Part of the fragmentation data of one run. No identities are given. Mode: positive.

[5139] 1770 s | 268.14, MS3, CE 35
strong (>30%): 212.044
medium (5-30%): 252.086

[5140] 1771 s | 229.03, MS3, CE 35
strong (>30%): 210.974 212.027
medium (5-30%): 183.017 187.139 201.162 210.302
weak (<5%): 166.156 169.015

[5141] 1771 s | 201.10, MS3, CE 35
strong (>30%): 183.116
medium (5-30%): 138.002 141.138 156.063 184.027
weak (<5%): 57.547 86.012 133.036 140.525

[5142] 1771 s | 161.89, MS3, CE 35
strong (>30%): 145.016
weak (<5%): 115.890

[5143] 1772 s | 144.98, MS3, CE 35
strong (>30%): 72.909
medium (5-30%): 98.973

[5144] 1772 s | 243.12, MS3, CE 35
strong (>30%): 197.132 224.975
medium (5-30%): 132.036
weak (<5%): 83.010 215.035

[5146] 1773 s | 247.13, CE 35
strong (>30%): 229.071
medium (5-30%): 182.955 201.065 210.923 212.087
weak (<5%): 131.894 187.036 230.101

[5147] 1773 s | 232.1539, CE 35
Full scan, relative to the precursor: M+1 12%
strong (>30%): 84.896 172.953
medium (5-30%): 188.191
weak (<5%): 70.952 86.923 144.059 155.044 190.885 215.088

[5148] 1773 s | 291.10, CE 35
strong (>30%): 144.878 161.967
medium (5-30%): 245.125 273.132 274.182
weak (<5%): 116.024 124.144 132.822 148.111 159.036 170.100 194.932 229.257 234.087 281.748

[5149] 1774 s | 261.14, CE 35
strong (>30%): 243.135
weak (<5%): 219.954 254.946

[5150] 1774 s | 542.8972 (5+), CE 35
strong (>30%): 625.274 650.539 1999.408
medium (5-30%): 620.435 646.040 652.939 1899.674 1903.906 1952.899 1957.724 1958.929 1993.395
weak (<5%): 405.231 424.161 524.180 610.967 621.904 635.834 648.947 1895.550 1985.155 1986.641

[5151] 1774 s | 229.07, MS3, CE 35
strong (>30%): 210.875 211.983
medium (5-30%): 182.995 186.998 201.124

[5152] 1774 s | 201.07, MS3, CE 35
strong (>30%): 183.027
medium (5-30%): 85.967 137.944 141.041 184.076
weak (<5%): 155.309 156.156

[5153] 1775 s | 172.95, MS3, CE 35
strong (>30%): 84.862
medium (5-30%): 154.578
weak (<5%): 70.861

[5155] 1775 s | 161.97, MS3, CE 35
strong (>30%): 144.967

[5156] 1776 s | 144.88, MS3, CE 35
strong (>30%): 72.865
weak (<5%): 88.849

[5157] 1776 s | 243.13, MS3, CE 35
strong (>30%): 197.092 225.070
medium (5-30%): 132.039
weak (<5%): 215.103

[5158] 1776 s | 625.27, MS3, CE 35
strong (>30%): 568.043 605.687 612.102 616.425
medium (5-30%): 249.119 379.532 427.853 570.584 571.773 587.655 596.601 601.650 617.579 618.624
weak (<5%): 183.204 318.643

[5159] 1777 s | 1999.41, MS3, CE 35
strong (>30%): 1870.741 1974.856 1978.392 1989.522
medium (5-30%): 1804.729 1831.420 1883.902 1904.124 1905.072 1916.579 1929.726 1946.899 1969.015 1979.412
weak (<5%): 1857.675 1866.380 1890.550 1915.598 1918.683 1958.595 1985.132 1987.548

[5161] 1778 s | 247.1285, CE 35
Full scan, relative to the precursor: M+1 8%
strong (>30%): 229.007
medium (5-30%): 183.000 201.137 210.799 212.026
weak (<5%): 131.982 187.061 229.947

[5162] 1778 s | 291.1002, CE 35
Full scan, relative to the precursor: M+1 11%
strong (>30%): 144.910 161.914
medium (5-30%): 245.216 273.192 274.096
weak (<5%): 124.013 211.033 227.936 255.221

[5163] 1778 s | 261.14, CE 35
strong (>30%): 243.057

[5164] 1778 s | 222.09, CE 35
strong (>30%): 204.054
medium (5-30%): 133.988

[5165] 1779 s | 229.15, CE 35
strong (>30%): 115.939
medium (5-30%): 69.950 183.121 211.139
weak (<5%): 85.971 128.980 131.840 146.968 155.057 187.029 201.123 212.059

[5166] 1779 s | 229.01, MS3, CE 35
strong (>30%): 201.111 210.861 212.120
medium (5-30%): 182.991 187.022
weak (<5%): 168.978

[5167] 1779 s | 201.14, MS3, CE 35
strong (>30%): 183.047
medium (5-30%): 85.924 137.997 141.047 155.776 184.062
weak (<5%): 144.968

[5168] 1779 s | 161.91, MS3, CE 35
strong (>30%): 144.903
weak (<5%): 115.999

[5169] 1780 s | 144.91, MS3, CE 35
strong (>30%): 72.922

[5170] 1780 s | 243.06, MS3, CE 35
strong (>30%): 197.085 225.055
medium (5-30%): 132.051

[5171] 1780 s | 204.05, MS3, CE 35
strong (>30%): 134.051 176.135
medium (5-30%): 162.056 186.101
weak (<5%): 148.147 171.819

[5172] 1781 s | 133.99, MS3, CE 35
strong (>30%): 91.939

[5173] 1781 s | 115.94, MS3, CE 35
strong (>30%): 69.868

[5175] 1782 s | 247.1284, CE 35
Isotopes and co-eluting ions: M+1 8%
strong (>30%): 201.153 229.005
medium (5-30%): 183.032 210.857 212.086
weak (<5%): 132.032 187.060 230.150

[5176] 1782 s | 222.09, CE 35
strong (>30%): 203.999
medium (5-30%): 134.045

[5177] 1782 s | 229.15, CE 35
strong (>30%): 115.918
medium (5-30%): 69.991 85.897 211.053
weak (<5%): 183.095 201.001

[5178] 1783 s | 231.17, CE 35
strong (>30%): 86.038 185.128 213.056
medium (5-30%): 140.965
weak (<5%): 69.039 118.123 158.930 189.840 201.131 203.064 208.032 214.071

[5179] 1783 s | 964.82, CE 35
strong (>30%): 706.662 903.513 919.391 949.460
medium (5-30%): 946.348

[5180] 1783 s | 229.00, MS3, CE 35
strong (>30%): 210.859 211.972
medium (5-30%): 182.968 187.072 201.096
weak (<5%): 168.775

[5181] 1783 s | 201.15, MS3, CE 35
strong (>30%): 183.015
medium (5-30%): 85.965 138.055 141.027 156.078 184.081
weak (<5%): 115.102 126.692 145.148 166.272

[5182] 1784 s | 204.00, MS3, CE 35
strong (>30%): 134.020 176.057
medium (5-30%): 162.011 186.076
weak (<5%): 147.964

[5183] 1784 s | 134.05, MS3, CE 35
strong (>30%): 71.685

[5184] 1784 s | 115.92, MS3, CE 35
strong (>30%): 69.945

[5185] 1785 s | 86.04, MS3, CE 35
strong (>30%): 68.811

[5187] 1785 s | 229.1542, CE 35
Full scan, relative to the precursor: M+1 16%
strong (>30%): 115.974
medium (5-30%): 69.911
weak (<5%): 85.964 183.119 211.051 212.056

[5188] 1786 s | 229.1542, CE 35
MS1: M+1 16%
strong (>30%): 85.910 185.105 213.031
medium (5-30%): 118.050 140.880
weak (<5%): 68.891 117.034 145.129 157.201 186.890 194.919 202.939

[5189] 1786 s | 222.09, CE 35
strong (>30%): 204.016
medium (5-30%): 134.060

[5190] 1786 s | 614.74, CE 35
strong (>30%): 298.903 387.328 418.126 450.112 468.339 481.048 526.358 543.703 563.326 569.361 570.350 586.592 596.050 597.107 598.554 599.656 602.803 606.542
medium (5-30%): 417.065 518.287 529.487 572.173

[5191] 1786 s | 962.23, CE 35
strong (>30%): 414.286 674.197 684.207 806.069 829.678
medium (5-30%): 447.282 667.569 738.237 846.504 943.897

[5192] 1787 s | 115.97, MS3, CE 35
strong (>30%): 69.922

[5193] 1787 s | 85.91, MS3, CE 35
strong (>30%): 68.858

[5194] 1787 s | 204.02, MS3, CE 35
strong (>30%): 134.022 176.045
medium (5-30%): 148.066 162.039 185.989
weak (<5%): 158.026 160.295

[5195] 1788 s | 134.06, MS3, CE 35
strong (>30%): 105.670

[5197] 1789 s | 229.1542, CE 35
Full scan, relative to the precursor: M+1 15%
strong (>30%): 85.996 185.090 213.039
medium (5-30%): 117.956
weak (<5%): 68.995 116.037 116.990 140.941 160.050 186.840 190.009 202.802

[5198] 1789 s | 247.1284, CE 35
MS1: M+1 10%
strong (>30%): 211.902 230.027
medium (5-30%): 183.977 202.104 213.153
weak (<5%): 131.943 133.049 187.980 201.219 231.141

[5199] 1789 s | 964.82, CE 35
strong (>30%): 767.720 788.915 792.056 900.078 944.070 947.337
medium (5-30%): 430.858 640.382 925.872

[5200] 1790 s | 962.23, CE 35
strong (>30%): 408.337 510.827 769.250 898.148 900.020 911.656 934.019
medium (5-30%): 638.501 716.087 784.415 900.873 944.437

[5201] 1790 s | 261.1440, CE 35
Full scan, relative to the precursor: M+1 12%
strong (>30%): 244.054
weak (<5%): 206.167 213.206 216.187 220.135 229.176 243.015

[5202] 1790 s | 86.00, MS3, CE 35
strong (>30%): 69.058

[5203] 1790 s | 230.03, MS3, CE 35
strong (>30%): 183.946 202.146 211.993
medium (5-30%): 188.262 213.049
weak (<5%): 201.058 210.396

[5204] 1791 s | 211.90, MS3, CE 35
strong (>30%): 166.019 183.081

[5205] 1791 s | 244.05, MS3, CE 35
strong (>30%): 198.114 226.001
medium (5-30%): 131.921 197.077 199.009
weak (<5%): 86.968 133.073 141.086 169.748 202.330 216.022

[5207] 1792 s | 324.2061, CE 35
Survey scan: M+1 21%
strong (>30%): 268.231
weak (<5%): 212.138

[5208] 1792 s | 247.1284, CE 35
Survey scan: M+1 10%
strong (>30%): 229.977
medium (5-30%): 184.013 202.156 211.877 213.126
weak (<5%): 131.947 133.012 188.131 201.089 228.855

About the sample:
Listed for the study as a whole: food metagenome, blank sample
Mass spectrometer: LTQ-FT (Thermo Fisher Scientific)
Sample: organism: food metagenome; food: Pork sausage Vienna
Data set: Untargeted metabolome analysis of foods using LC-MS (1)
